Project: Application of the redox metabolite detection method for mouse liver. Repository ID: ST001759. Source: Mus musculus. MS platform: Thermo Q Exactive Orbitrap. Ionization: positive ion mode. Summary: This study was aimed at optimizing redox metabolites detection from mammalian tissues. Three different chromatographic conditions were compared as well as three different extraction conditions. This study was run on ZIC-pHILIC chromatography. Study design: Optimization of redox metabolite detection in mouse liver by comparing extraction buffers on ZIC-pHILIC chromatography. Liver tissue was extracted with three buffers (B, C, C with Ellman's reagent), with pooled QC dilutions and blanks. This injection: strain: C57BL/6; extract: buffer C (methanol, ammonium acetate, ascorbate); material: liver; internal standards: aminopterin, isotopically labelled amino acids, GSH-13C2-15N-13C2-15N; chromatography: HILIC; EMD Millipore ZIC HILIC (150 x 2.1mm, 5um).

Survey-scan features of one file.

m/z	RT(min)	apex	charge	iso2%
740.521	1.82	1.9e6	1	26
790.536	1.82	1.2e6	1	-
716.521	1.82	7.3e5	1	-
820.584	1.82	5.2e5	1	-
762.506	1.82	4.8e5	1	-
794.566	1.82	4.1e5	1	-
536.165	1.82	3.7e5	1	-
610.183	1.82	3.1e5	-	-
797.586	1.82	3.0e5	-	-
832.584	1.85	8.8e6	1	-
830.568	1.85	3.5e6	1	-
778.536	1.85	8.5e5	1	-
854.567	1.85	8.4e5	1	-
84.619	1.85	3.2e5	-	-
768.589	1.85	3.2e5	1	-
89.616	1.85	3.1e5	-	-
806.568	1.87	7.5e7	1	29
782.568	1.87	6.8e7	1	-
784.582	1.87	2.8e7	1	-
810.599	1.87	1.5e7	1	22
756.552	1.87	1.4e7	1	-
780.552	1.87	1.0e7	1	-
834.599	1.87	8.2e6	1	20
804.552	1.87	4.2e6	1	-
84.284	1.87	3.6e6	-	-
89.618	1.87	2.4e6	-	-
86.952	1.87	2.2e6	-	-
89.617	1.87	2.2e6	-	-
86.950	1.87	1.9e6	-	-
768.552	1.87	1.5e6	1	-
89.730	1.87	1.1e6	-	-
772.583	1.87	1.1e6	1	21
89.728	1.87	1.0e6	-	-
87.063	1.87	1.0e6	-	-
744.554	1.87	9.4e5	1	-
87.062	1.87	8.6e5	-	-
87.176	1.87	7.3e5	-	-
770.566	1.87	6.9e5	1	-
828.552	1.87	5.9e5	1	-
89.842	1.87	4.1e5	-	-
84.061	1.87	4.1e5	-	-
90.066	1.87	4.0e5	-	-
84.620	1.87	4.0e5	-	-
84.507	1.87	3.9e5	-	-
87.398	1.87	3.6e5	-	-
84.059	1.87	3.3e5	-	-
89.840	1.87	3.3e5	-	-
86.728	1.87	3.2e5	-	-
860.612	1.87	3.0e5	1	-
90.065	1.87	2.9e5	-	-
758.568	1.90	1.2e8	1	-
786.599	1.90	2.0e7	1	15
732.553	1.90	6.1e6	1	-
84.285	1.90	4.2e6	-	-
734.568	1.90	3.0e6	1	13
84.396	1.90	1.8e6	-	-
730.537	1.90	1.8e6	1	-
84.509	1.90	9.5e5	-	-
754.537	1.90	8.0e5	1	-
746.568	1.90	7.4e5	1	-
796.583	1.90	6.8e5	-	-
87.399	1.90	5.5e5	-	-
794.604	1.90	3.7e5	1	-
87.287	1.90	3.5e5	-	-
393.285	1.92	2.6e6	1	-
449.348	1.92	2.2e6	1	4
84.395	1.92	1.5e6	-	-
376.259	1.92	1.0e6	1	-
84.283	1.95	3.0e6	-	-
421.317	1.97	9.7e5	1	-
84.507	1.97	3.0e5	-	-
703.573	2.00	3.1e6	1	11
184.073	2.00	1.1e6	-	-
361.273	2.00	6.3e5	1	-
621.302	2.00	5.2e5	1	-
583.323	2.00	3.2e5	1	-
304.175	2.00	3.2e5	-	-
74.096	2.02	1.5e7	-	-
526.293	2.02	1.0e6	1	-
568.339	2.05	3.4e6	1	9
428.373	2.05	8.3e5	1	-
538.386	2.05	3.1e5	-	-
544.339	2.07	5.0e6	1	-
482.324	2.07	2.1e6	1	-
502.292	2.07	1.2e6	1	-
546.356	2.07	1.0e6	1	-
552.402	2.07	4.3e5	1	-
524.371	2.10	2.5e7	1	5
522.355	2.10	9.4e6	1	-
542.323	2.10	4.8e5	1	-
478.292	2.10	4.1e5	-	-
500.304	2.10	4.0e5	-	-
496.339	2.12	5.9e7	1	4
74.096	2.12	1.5e7	-	-
520.339	2.12	1.3e7	1	-
125.015	2.12	4.4e6	-	-
454.292	2.12	3.1e6	1	-
400.341	2.12	1.4e6	1	-
480.308	2.12	1.2e6	1	-
426.357	2.12	1.0e6	1	-
